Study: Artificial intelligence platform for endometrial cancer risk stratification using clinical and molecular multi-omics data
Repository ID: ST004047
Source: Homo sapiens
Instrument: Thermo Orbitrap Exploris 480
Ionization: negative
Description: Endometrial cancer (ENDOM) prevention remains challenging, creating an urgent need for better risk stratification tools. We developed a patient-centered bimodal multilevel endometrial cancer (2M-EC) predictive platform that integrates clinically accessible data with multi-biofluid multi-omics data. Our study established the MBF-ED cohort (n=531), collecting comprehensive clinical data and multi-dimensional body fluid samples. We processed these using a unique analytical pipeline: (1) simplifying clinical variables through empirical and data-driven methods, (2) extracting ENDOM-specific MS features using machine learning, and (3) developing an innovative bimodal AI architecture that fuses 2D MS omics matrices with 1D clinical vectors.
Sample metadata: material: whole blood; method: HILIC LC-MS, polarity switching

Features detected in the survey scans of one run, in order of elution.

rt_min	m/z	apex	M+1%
5.66	197.082	6.9e5	-
5.66	209.067	6.1e5	-
5.66	543.281	5.3e5	-
5.66	533.297	4.8e5	-
5.67	279.053	1.1e6	-
5.67	485.167	6.2e5	-
5.67	353.090	5.8e5	-
5.68	323.079	3.6e6	13
5.68	212.950	6.9e5	-
5.68	100.934	5.2e5	-
5.69	278.981	4.8e6	12
5.69	157.014	1.7e6	-
5.69	256.940	1.2e6	15
5.69	74.025	9.7e5	-
5.69	111.009	8.8e5	-
5.69	242.960	4.7e5	-
5.69	357.049	4.4e5	19
5.69	347.025	4.4e5	-
5.70	175.025	3.1e6	7
5.70	202.036	1.1e6	-
5.70	411.131	5.1e5	22
5.70	346.079	5.1e5	-
5.70	115.921	4.9e5	-
5.71	87.009	4.2e6	5
5.71	322.083	8.9e5	-
5.71	256.094	6.7e5	-
5.71	378.050	6.3e5	20
5.71	253.093	5.2e5	-
5.71	439.161	4.8e5	39
5.72	122.072	3.2e6	7
5.72	267.110	2.9e6	11
5.72	136.892	1.2e6	-
5.72	383.687	5.1e5	44
5.72	135.895	4.3e5	-
5.73	116.929	2.5e6	-
5.73	367.027	1.7e6	12
5.73	194.906	1.2e6	-
5.73	217.108	6.4e5	-
5.73	197.057	5.3e5	-
5.73	405.177	4.3e5	25
5.74	264.041	2.1e6	7
5.74	278.125	1.9e6	15
5.74	167.108	1.4e6	12
5.74	158.082	1.0e6	-
5.74	211.098	8.8e5	-
5.74	127.051	7.9e5	-
5.74	78.919	4.3e5	-
5.76	624.339	1.2e6	36
5.76	311.666	1.1e6	35
5.77	149.046	2.8e6	9
5.77	207.051	1.9e6	7
5.77	205.083	8.8e5	-
5.77	220.008	4.6e5	-
5.77	342.120	4.6e5	-
5.78	191.056	2.6e6	8
5.78	125.018	9.8e5	-
5.79	367.105	3.3e6	11
5.79	154.062	2.0e6	7
5.79	366.109	7.9e5	-
5.79	166.062	7.8e5	9
5.79	346.126	5.8e5	-
5.79	155.046	4.2e5	-
5.81	72.993	4.6e6	2
5.81	253.057	1.4e6	11
5.82	187.098	1.8e6	9
5.82	101.024	1.8e6	-
5.83	383.065	8.2e5	13
5.85	102.020	1.1e6	-
5.86	567.318	5.2e5	32
5.86	334.838	4.4e5	-
5.87	236.861	9.5e5	-
5.87	145.062	7.3e5	-
5.88	252.893	5.9e5	-
5.89	124.008	7.3e5	-
5.89	269.088	4.4e5	-
5.90	195.051	6.6e6	7
5.90	350.870	8.9e5	-
5.91	75.009	1.7e6	-
5.91	290.020	1.4e6	-
5.91	134.047	4.8e5	-
5.92	327.976	3.2e6	9
5.92	165.006	1.8e6	6
5.92	365.932	5.7e5	-
5.93	879.895	9.3e5	23
5.93	425.953	6.6e5	-
5.95	150.023	1.0e6	-
5.95	245.043	5.5e5	-
5.96	119.017	8.8e5	-
5.96	221.031	6.6e5	-
5.96	448.847	4.6e5	-
5.97	71.014	7.1e5	-
5.97	503.196	6.1e5	-
5.97	181.072	4.2e5	-
5.98	141.017	2.5e6	-
5.98	73.030	8.3e5	-
5.98	85.030	6.9e5	-
5.98	200.033	5.3e5	-
5.98	212.033	4.3e5	-
5.99	187.002	1.2e6	-
6.00	103.040	1.5e6	-
